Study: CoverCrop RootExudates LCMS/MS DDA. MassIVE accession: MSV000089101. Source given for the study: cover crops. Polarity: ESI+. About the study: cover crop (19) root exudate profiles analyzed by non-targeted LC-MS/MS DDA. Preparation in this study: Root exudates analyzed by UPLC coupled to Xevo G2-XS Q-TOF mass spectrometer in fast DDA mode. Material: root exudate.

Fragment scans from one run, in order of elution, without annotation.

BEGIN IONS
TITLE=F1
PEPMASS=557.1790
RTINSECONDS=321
98.070 42
112.120 50
147.056 95
149.023 56
171.010 44
189.096 49
229.060 89
229.069 63
259.154 42
265.117 50
267.165 60
280.035 51
305.148 44
309.168 53
343.218 76
345.135 49
353.102 46
368.185 41
381.179 42
382.184 41
398.404 53
459.137 73
466.783 60
478.308 76
479.318 44
497.366 96
514.242 58
539.263 100
END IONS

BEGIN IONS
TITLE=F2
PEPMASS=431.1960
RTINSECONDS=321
100.109 28
114.090 63
121.038 40
123.082 29
128.076 26
160.074 24
166.095 47
206.112 51
217.100 26
237.084 28
239.169 24
245.104 29
249.103 22
261.011 27
265.103 24
293.147 37
309.192 24
329.103 24
331.163 27
349.112 29
349.169 24
354.140 30
395.776 26
403.169 24
413.193 100
414.259 34
414.307 43
416.210 26
END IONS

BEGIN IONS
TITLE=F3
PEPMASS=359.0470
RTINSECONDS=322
102.060 17
121.039 11
144.087 11
149.022 100
150.027 10
152.074 10
158.091 11
164.075 11
165.089 12
171.008 11
181.127 11
189.098 13
207.065 42
207.078 20
208.069 12
214.123 12
232.168 13
238.129 10
238.214 12
238.226 18
246.022 11
260.163 10
265.066 28
278.171 11
319.121 12
319.158 13
331.209 10
341.137 13
END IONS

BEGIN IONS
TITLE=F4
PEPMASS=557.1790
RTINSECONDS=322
84.081 60
124.116 56
125.106 100
148.066 53
153.107 59
161.099 82
185.055 51
203.106 52
207.065 53
209.131 68
213.192 42
218.160 44
229.071 85
230.069 55
258.113 42
304.075 42
337.188 49
366.128 45
389.220 45
395.130 53
395.153 96
402.210 55
415.278 51
444.687 89
503.559 70
511.226 64
539.250 49
540.281 66
END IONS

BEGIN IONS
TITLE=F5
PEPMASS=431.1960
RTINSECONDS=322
70.066 37
84.092 45
109.069 31
114.090 40
114.098 64
120.082 32
124.078 29
161.105 38
190.099 36
193.048 37
207.067 95
246.105 36
266.229 32
268.109 60
286.695 53
329.178 32
331.110 53
331.202 34
356.233 30
365.147 59
373.134 44
386.146 32
389.094 35
389.144 38
395.194 33
413.179 49
414.179 35
431.191 100
END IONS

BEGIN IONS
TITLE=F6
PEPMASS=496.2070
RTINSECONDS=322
114.090 5
161.100 2
176.091 4
210.143 2
217.156 6
235.164 4
235.177 3
241.166 2
263.165 100
264.168 14
265.109 4
268.215 2
283.732 2
335.156 2
337.200 26
337.217 8
338.204 4
417.162 14
417.183 3
418.185 3
425.334 3
434.220 2
443.276 2
444.345 3
472.993 4
478.214 2
479.348 3
496.200 3
END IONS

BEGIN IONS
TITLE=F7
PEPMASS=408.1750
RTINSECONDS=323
79.057 9
81.070 9
93.071 9
95.082 8
105.064 7
105.073 7
121.101 8
123.120 14
132.045 10
147.118 18
149.027 7
162.053 26
163.039 9
166.125 9
180.067 100
191.032 20
208.060 13
208.069 15
209.048 21
209.066 6
212.166 6
226.071 44
226.083 11
227.073 11
256.181 9
308.165 7
326.168 6
344.192 7
END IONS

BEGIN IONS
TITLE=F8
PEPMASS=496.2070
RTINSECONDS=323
112.112 13
114.091 16
128.081 8
149.027 6
155.131 6
189.163 7
196.179 12
207.074 6
209.165 6
227.173 5
228.148 6
229.169 9
235.172 6
239.133 9
263.165 100
264.164 12
264.172 17
268.216 9
276.732 10
324.754 7
337.198 31
337.212 8
338.204 6
341.274 9
356.215 7
369.247 6
417.165 6
442.238 9
END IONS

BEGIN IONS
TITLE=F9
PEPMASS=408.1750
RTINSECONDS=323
81.068 12
81.072 10
105.073 9
107.089 6
109.106 5
119.087 18
123.117 14
136.091 8
147.117 25
162.051 12
162.057 39
163.039 9
163.112 7
180.067 100
181.070 8
191.035 23
208.060 22
208.071 17
209.047 72
210.047 6
226.073 43
309.125 5
321.181 6
326.148 6
326.178 14
327.191 7
349.170 5
367.181 7
END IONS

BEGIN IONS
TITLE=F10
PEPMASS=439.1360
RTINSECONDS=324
99.009 40
110.108 19
114.096 24
121.102 30
123.086 22
129.056 30
129.067 55
130.045 24
130.056 34
136.115 21
149.021 48
149.030 66
157.047 36
157.054 33
189.058 34
207.059 19
207.071 100
208.067 33
225.191 25
265.111 33
275.203 36
293.216 36
296.247 21
398.183 23
409.272 18
416.283 22
421.196 30
422.257 30
END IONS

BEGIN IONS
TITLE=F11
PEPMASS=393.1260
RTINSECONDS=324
70.067 30
112.115 22
140.116 29
147.119 21
149.028 100
155.105 43
171.110 33
178.057 19
189.069 39
192.111 27
196.179 22
203.083 25
206.157 25
207.071 21
209.088 22
215.055 40
220.065 21
227.188 19
228.081 27
252.177 19
273.094 31
287.193 49
289.105 45
295.110 21
311.153 22
317.150 26
331.193 20
375.272 42
END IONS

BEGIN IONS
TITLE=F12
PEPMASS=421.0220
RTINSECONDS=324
81.076 28
100.080 27
101.067 22
112.112 25
114.095 30
131.080 22
137.076 20
142.132 19
149.024 60
151.116 25
164.077 20
171.008 52
174.146 20
182.154 22
184.135 59
191.066 19
202.170 25
207.060 40
207.073 33
229.047 100
247.097 27
249.108 21
293.143 38
333.212 34
333.276 24
343.213 19
403.255 19
404.302 20
END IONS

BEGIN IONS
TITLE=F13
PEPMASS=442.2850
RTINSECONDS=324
115.093 31
142.121 28
159.122 33
175.124 28
189.073 41
204.980 32
205.143 33
229.072 89
229.083 44
237.056 34
238.176 74
245.018 35
256.188 56
256.202 75
257.193 31
274.059 34
280.123 31
302.984 34
309.162 100
310.211 48
314.208 28
315.092 32
362.219 42
365.045 36
370.253 47
380.248 29
424.275 38
424.321 28
END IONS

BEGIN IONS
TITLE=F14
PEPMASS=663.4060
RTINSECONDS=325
85.071 13
89.059 51
99.080 33
133.085 100
154.125 14
157.123 17
177.063 13
177.111 52
187.138 53
207.062 15
239.142 33
265.157 15
269.144 24
277.095 14
308.219 18
341.166 19
379.071 24
447.678 26
452.221 15
463.762 13
480.237 15
484.259 19
502.245 20
502.758 20
533.330 20
589.911 13
624.133 18
629.393 28
END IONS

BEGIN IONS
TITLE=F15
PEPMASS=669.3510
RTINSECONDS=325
73.034 23
146.059 23
149.029 23
222.081 44
263.134 18
264.064 31
281.087 21
311.173 25
325.167 19
395.152 22
441.354 69
458.007 40
462.203 19
472.198 19
477.181 25
488.253 28
510.899 35
553.099 52
554.111 25
561.351 31
574.443 30
586.267 19
603.676 100
606.220 57
611.225 23
647.433 19
651.296 34
652.923 64
END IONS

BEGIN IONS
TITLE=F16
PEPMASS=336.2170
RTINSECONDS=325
55.056 2
83.094 3
94.069 2
99.088 5
105.068 3
109.006 2
109.063 5
112.113 100
113.118 4
114.097 4
119.086 4
123.079 4
135.119 3
149.021 16
149.030 11
154.167 3
161.101 3
177.134 3
191.105 3
237.110 3
254.110 5
255.077 3
255.169 2
276.227 3
278.142 3
279.160 2
280.185 3
319.243 3
END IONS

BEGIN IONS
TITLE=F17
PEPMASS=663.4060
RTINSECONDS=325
89.061 18
107.096 13
133.089 100
143.113 11
152.103 8
177.125 14
187.135 16
193.046 8
195.129 9
215.152 7
230.094 8
231.163 10
251.164 9
279.162 7
306.111 10
319.207 8
323.079 10
355.706 14
367.205 9
381.252 12
414.341 7
482.116 9
502.250 13
502.741 16
519.309 10
520.390 9
629.406 18
646.342 8
END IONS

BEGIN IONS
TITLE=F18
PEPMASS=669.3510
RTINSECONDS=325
99.050 72
132.107 47
157.045 30
157.053 25
166.090 28
207.073 45
280.148 51
304.205 27
341.128 23
395.155 32
408.205 23
437.850 39
454.131 35
496.339 23
508.323 22
511.159 25
513.141 25
552.123 27
553.078 60
553.108 55
554.083 30
557.242 25
570.290 23
600.743 33
605.207 31
636.663 100
640.180 20
652.304 33
END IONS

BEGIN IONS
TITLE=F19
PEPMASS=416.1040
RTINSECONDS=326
72.085 8
100.117 9
112.084 5
114.095 6
124.118 6
149.022 13
152.032 8
176.113 7
187.098 6
189.050 6
189.063 6
207.055 10
207.068 39
212.089 12
229.054 11
265.111 100
266.110 23
291.130 6
315.073 5
318.138 5
319.111 5
327.219 6
334.155 17
335.226 6
358.093 21
358.109 6
377.111 6
411.129 8
END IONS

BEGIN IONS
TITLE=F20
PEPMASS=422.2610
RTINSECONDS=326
100.112 53
107.094 66
112.113 64
135.091 79
136.080 49
153.043 47
205.091 42
210.155 51
212.173 78
221.009 45
246.172 100
256.109 59
259.071 45
268.710 48
268.728 48
276.733 60
279.131 44
304.241 45
324.205 52
325.124 48
326.251 55
326.277 51
332.135 53
341.164 60
363.189 69
383.210 65
387.271 43
405.268 49
END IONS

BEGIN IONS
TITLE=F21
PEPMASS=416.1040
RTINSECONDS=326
99.053 7
109.103 6
114.099 9
149.022 16
149.032 14
159.059 6
192.065 13
207.069 48
207.077 17
208.071 8
210.148 8
213.163 12
251.132 6
265.108 100
266.110 20
275.089 12
287.097 6
302.099 6
304.805 6
316.194 6
317.204 8
329.196 6
357.048 9
358.108 7
359.100 8
373.188 8
398.240 7
400.254 12
END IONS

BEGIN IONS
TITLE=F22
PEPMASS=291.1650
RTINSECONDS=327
81.069 2
91.059 2
93.068 2
95.087 2
105.072 3
107.074 2
119.088 3
120.081 3
128.067 2
128.097 3
129.023 3
131.087 2
131.097 2
135.083 3
145.103 2
147.081 4
149.096 3
150.095 2
163.114 2
163.133 3
176.146 5
209.130 2
209.169 5
245.218 2
246.225 16
246.241 4
273.182 3
274.218 100
END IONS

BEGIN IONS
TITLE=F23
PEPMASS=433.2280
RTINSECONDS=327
114.089 45
114.098 67
159.125 55
162.125 66
183.105 60
196.170 77
207.062 46
208.174 57
209.162 48
214.078 73
227.179 50
229.060 65
229.114 62
235.156 73
236.997 55
256.094 100
262.117 48
268.128 49
273.145 46
277.239 98
283.244 50
289.178 51
323.263 65
324.248 50
393.201 74
395.247 55
411.290 82
415.275 50
END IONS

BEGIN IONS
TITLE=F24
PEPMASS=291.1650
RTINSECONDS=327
67.053 2
91.061 2
105.071 1
107.053 1
107.075 1
109.103 1
111.080 1
119.083 2
120.082 4
121.091 1
121.098 1
129.068 1
137.096 1
149.025 1
149.096 1
156.098 1
161.105 2
175.120 2
176.142 4
176.153 2
189.075 1
190.160 3
203.146 1
209.174 2
210.167 1
231.103 1
246.225 14
274.218 100
END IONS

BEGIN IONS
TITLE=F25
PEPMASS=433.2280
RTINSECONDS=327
93.077 45
100.077 84
114.089 100
130.055 40
135.078 34
135.090 46
138.126 43
149.023 37
192.107 38
195.149 59
205.083 36
209.129 40
213.171 66
214.140 35
229.070 36
235.174 38
248.160 37
262.129 42
277.144 46
293.053 34
305.188 34
312.103 65
316.204 36
326.276 35
329.149 48
334.195 43
359.264 38
415.261 38
END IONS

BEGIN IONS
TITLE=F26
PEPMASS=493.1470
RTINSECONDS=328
80.061 63
84.047 42
149.023 100
164.074 54
201.059 63
207.060 88
208.076 56
239.075 47
272.999 63
273.120 67
286.132 47
294.228 53
322.249 50
345.163 47
346.200 49
372.197 86
394.051 69
395.261 44
405.131 68
406.975 49
421.117 51
447.132 46
475.200 54
475.244 55
475.275 73
476.206 50
476.250 50
476.273 44
END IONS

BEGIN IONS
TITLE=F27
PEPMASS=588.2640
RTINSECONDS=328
112.076 9
116.034 8
127.041 11
145.052 17
156.100 18
157.120 8
170.120 10
187.063 12
216.125 60
270.080 10
290.009 8
324.149 13
325.145 10
329.010 17
341.110 9
342.154 100
342.168 21
343.163 19
360.163 19
360.180 10
361.171 21
374.281 11
443.212 10
467.340 8
528.242 20
563.348 11
570.297 16
571.188 15
END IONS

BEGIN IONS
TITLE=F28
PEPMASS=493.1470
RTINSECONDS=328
100.115 34
112.112 54
114.094 30
115.084 62
160.080 41
166.079 34
172.089 28
184.050 38
184.139 58
207.073 86
209.072 27
209.174 32
247.104 48
250.184 30
255.057 28
259.219 28
265.114 100
277.197 29
283.131 71
309.129 27
317.723 38
335.211 34
338.216 28
347.118 33
351.106 29
365.191 45
436.213 30
493.151 45
END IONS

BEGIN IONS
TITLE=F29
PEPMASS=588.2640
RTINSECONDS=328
88.045 20
93.073 11
114.089 11
130.049 16
133.089 12
145.056 32
156.102 36
195.010 13
198.125 12
207.068 21
214.114 10
216.122 37
260.078 44
271.178 13
324.150 34
326.170 12
328.937 11
342.160 100
343.164 30
360.171 24
361.177 11
419.310 12
436.242 10
444.821 11
447.743 38
452.255 9
556.379 18
581.398 11
END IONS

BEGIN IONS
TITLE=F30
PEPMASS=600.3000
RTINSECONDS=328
134.113 25
151.114 17
168.139 100
195.129 16
219.136 20
228.158 25
350.161 19
354.164 27
354.205 53
355.189 20
355.306 37
356.174 31
372.203 55
372.221 17
372.272 19
373.209 37
380.112 32
386.123 17
398.104 17
403.084 21
411.795 22
432.232 16
515.165 22
532.410 18
571.235 22
582.220 20
582.278 16
583.235 26
END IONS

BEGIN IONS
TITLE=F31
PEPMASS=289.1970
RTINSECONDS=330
80.052 6
82.067 5
83.084 8
107.061 56
108.070 11
125.077 10
129.071 10
132.088 4
133.061 5
147.079 5
158.094 6
160.114 5
162.128 48
162.139 7
172.112 10
172.127 5
175.017 6
177.145 15
184.120 6
185.096 5
189.141 100
190.137 8
207.148 31
207.160 23
208.150 7
215.093 7
259.214 5
272.204 10
END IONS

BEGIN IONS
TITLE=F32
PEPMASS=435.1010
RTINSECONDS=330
102.073 6
112.115 14
149.019 8
149.029 19
187.092 5
189.085 4
193.042 4
198.136 5
207.063 7
208.069 6
229.064 100
229.074 84
229.098 4
230.071 10
230.114 4
265.106 21
265.119 4
287.111 61
288.110 10
299.233 4
305.139 4
325.209 4
331.124 4
348.132 4
354.131 5
384.143 6
395.198 4
418.233 18
END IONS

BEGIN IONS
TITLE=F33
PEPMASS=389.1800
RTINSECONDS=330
79.055 31
114.094 79
130.055 33
149.028 73
157.049 40
177.059 33
179.107 30
182.152 48
189.071 35
196.174 47
210.147 44
216.101 40
229.051 32
254.216 73
265.137 28
268.213 35
272.175 28
288.196 36
289.179 29
290.198 32
306.205 36
308.184 30
331.203 68
346.198 42
348.182 32
349.185 100
371.236 33
372.195 30
END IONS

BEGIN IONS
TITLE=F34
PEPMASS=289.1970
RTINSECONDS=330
80.052 15
83.090 7
94.071 5
107.062 67
108.072 4
111.060 4
125.073 12
125.080 4
143.088 6
146.102 4
150.129 12
150.139 6
159.080 5
161.108 6
162.129 46
163.135 13
165.078 6
172.112 22
176.157 5
177.136 6
180.140 5
189.139 100
190.137 6
190.147 10
207.151 49
208.153 9
244.213 5
271.227 5
END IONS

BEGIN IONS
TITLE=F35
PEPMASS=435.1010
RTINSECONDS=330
100.050 3
112.117 3
114.092 6
132.108 3
149.018 8
149.027 9
160.079 4
165.096 3
179.112 5
207.068 10
229.070 100
230.072 7
269.101 6
287.110 31
288.111 5
288.135 6
305.097 3
321.179 3
341.253 4
368.124 5
372.183 4
378.108 4
385.310 9
390.184 4
417.191 4
418.243 4
425.353 3
433.199 4
END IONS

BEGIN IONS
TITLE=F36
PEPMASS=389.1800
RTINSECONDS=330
111.044 47
114.096 28
136.069 39
140.153 60
145.077 27
147.123 26
157.100 31
194.118 28
200.102 28
202.125 25
214.179 30
217.190 25
237.201 23
254.214 54
256.166 39
257.147 68
265.104 27
266.121 28
289.201 31
307.107 23
307.174 38
329.141 46
331.212 100
343.190 40
348.143 40
349.175 37
371.253 47
372.190 38
END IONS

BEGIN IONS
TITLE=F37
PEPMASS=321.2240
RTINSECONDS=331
96.083 14
100.110 8
100.119 7
107.088 5
109.102 8
119.094 7
134.068 6
135.080 6
138.089 7
163.113 5
164.112 8
177.140 20
177.151 6
187.119 8
204.140 16
219.187 6
221.129 6
221.170 10
222.083 5
222.148 100
222.158 45
223.152 17
223.164 6
277.191 6
303.236 42
303.248 40
304.237 6
304.247 9
END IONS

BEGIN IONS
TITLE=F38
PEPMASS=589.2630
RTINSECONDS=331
112.114 62
145.047 31
145.061 44
187.063 23
207.072 50
208.905 30
220.076 25
252.169 20
284.973 38
298.170 28
316.177 100
336.237 35
338.139 58
359.278 25
362.176 26
380.287 29
381.122 28
403.270 29
410.287 22
447.704 57
449.823 23
460.353 25
466.256 38
520.714 25
533.861 28
547.010 22
572.210 20
581.831 20
END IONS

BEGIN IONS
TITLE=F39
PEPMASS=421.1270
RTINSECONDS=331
67.061 29
93.076 18
100.121 19
114.113 25
126.105 21
130.057 25
133.036 54
133.043 33
149.026 77
157.050 33
189.055 100
204.121 29
207.065 91
215.088 18
247.099 27
254.208 48
277.066 25
277.079 19
307.230 27
321.165 19
333.180 24
339.142 21
340.129 26
359.139 19
364.761 21
403.173 21
403.187 26
403.210 26
END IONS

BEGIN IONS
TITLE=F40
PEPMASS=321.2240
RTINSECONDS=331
100.110 5
100.117 5
100.122 4
109.109 3
114.096 3
121.101 4
136.109 4
136.115 3
149.026 4
162.129 5
163.112 5
164.124 4
165.113 5
177.136 22
177.146 6
179.163 3
194.160 3
204.137 12
219.190 5
221.165 6
222.150 100
223.103 4
223.150 7
223.162 4
264.129 4
303.245 83
304.243 8
304.253 11
END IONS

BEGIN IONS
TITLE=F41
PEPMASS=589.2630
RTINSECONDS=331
112.111 19
129.106 18
135.080 15
147.093 23
149.029 13
157.077 25
172.137 30
207.071 30
207.135 22
234.106 25
249.001 24
267.200 15
276.734 16
280.153 44
298.168 16
307.121 22
316.175 100
321.098 23
325.065 17
358.160 16
363.171 17
381.123 25
446.952 15
449.805 19
478.154 27
487.763 43
505.333 18
529.168 22
END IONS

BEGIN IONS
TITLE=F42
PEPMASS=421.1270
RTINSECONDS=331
71.052 28
114.096 26
148.084 13
149.022 64
157.051 18
165.099 13
181.092 22
189.055 48
191.070 18
204.122 17
207.062 35
207.070 100
247.102 23
254.213 57
262.116 12
277.067 27
277.081 23
293.144 13
294.035 17
307.141 13
333.176 19
333.193 21
333.211 32
337.214 16
339.114 13
404.246 20
404.277 14
405.265 13
END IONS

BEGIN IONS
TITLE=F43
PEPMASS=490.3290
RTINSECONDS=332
100.115 64
114.094 100
120.081 23
123.086 23
149.025 65
196.174 60
207.073 36
219.176 42
220.182 27
227.174 26
245.205 33
249.126 43
254.175 43
265.113 28
276.738 25
326.277 22
331.091 47
336.146 57
364.121 25
390.143 26
410.308 40
416.664 26
437.219 25
441.897 27
457.397 23
471.830 23
473.295 46
474.302 23
END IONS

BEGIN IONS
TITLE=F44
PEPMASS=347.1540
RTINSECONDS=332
82.067 36
100.112 52
114.092 46
117.071 64
123.084 39
133.098 51
141.109 51
146.107 38
173.058 39
173.133 37
173.143 54
174.130 34
181.140 45
197.122 48
204.160 55
221.095 56
223.142 43
225.049 51
248.088 34
248.213 100
257.062 59
265.150 46
265.204 44
266.075 62
284.145 41
289.124 42
302.217 41
330.207 78
END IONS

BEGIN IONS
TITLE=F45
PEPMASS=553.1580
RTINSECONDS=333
114.090 100
114.096 70
115.098 36
210.189 34
220.188 44
227.106 58
228.166 46
265.008 58
268.218 42
295.183 35
301.274 38
323.233 47
325.254 61
332.115 36
340.287 67
397.326 68
424.821 41
424.837 68
431.270 36
431.289 42
435.350 41
453.345 40
455.285 35
481.372 85
489.182 51
512.299 34
523.393 42
536.291 60
END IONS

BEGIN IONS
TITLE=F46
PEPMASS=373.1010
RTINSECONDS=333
105.033 100
106.035 6
114.091 5
119.090 7
133.100 6
147.120 5
150.130 5
150.139 6
187.110 8
207.076 8
209.075 6
209.102 6
217.098 6
219.114 6
229.038 5
247.095 9
264.094 6
273.166 6
274.152 6
277.235 5
286.052 5
291.129 5
291.171 15
292.095 5
314.147 7
333.133 5
351.199 6
355.165 10
END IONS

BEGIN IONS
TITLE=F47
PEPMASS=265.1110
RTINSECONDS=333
65.043 4
103.026 7
105.071 12
109.070 10
113.062 6
117.074 9
119.088 10
121.028 24
124.917 4
131.019 6
137.099 4
145.113 4
146.098 4
149.023 100
149.104 4
150.031 10
152.042 5
161.102 4
163.107 4
173.137 6
184.105 4
184.114 11
189.054 9
207.068 18
208.074 5
242.999 6
249.144 4
249.155 4
END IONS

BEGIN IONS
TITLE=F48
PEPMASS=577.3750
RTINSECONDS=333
122.106 27
146.064 39
161.086 35
180.074 24
192.070 32
193.061 30
206.112 23
213.065 27
225.144 27
265.106 23
266.083 21
269.095 100
270.111 23
281.161 21
292.197 26
299.136 45
306.218 29
331.182 21
363.110 25
369.181 21
415.179 40
493.220 32
514.217 31
516.243 37
517.351 23
541.375 32
549.409 23
560.321 23
END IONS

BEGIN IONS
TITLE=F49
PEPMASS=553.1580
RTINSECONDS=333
114.092 87
146.062 29
209.170 31
210.142 29
210.152 42
210.199 73
211.153 51
229.040 38
266.214 32
267.190 31
276.738 100
289.104 70
316.182 28
338.873 40
342.250 37
360.166 53
382.302 34
383.180 31
389.815 38
397.333 32
398.207 74
409.318 36
415.839 53
424.841 42
425.331 42
528.559 75
531.379 34
544.905 46
END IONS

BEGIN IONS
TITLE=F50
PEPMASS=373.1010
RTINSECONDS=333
77.043 6
93.073 9
105.035 100
106.039 10
111.045 8
111.054 5
129.058 7
135.084 8
137.098 8
147.085 6
149.020 9
175.023 5
192.071 6
201.151 8
207.062 4
209.096 18
221.111 5
231.105 6
232.133 5
234.164 4
269.080 7
271.076 6
273.146 5
292.093 4
311.155 6
344.178 5
355.216 7
355.229 5
END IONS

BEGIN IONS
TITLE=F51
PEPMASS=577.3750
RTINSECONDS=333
130.063 22
194.088 22
230.116 25
236.148 28
265.122 22
267.214 28
269.087 100
269.103 33
277.142 30
280.128 22
305.137 35
306.917 33
329.147 22
331.147 23
368.786 31
408.139 54
408.217 33
415.173 31
416.191 29
434.095 27
449.360 38
498.274 22
514.300 60
516.328 23
524.850 25
548.829 23
561.222 28
568.926 24
END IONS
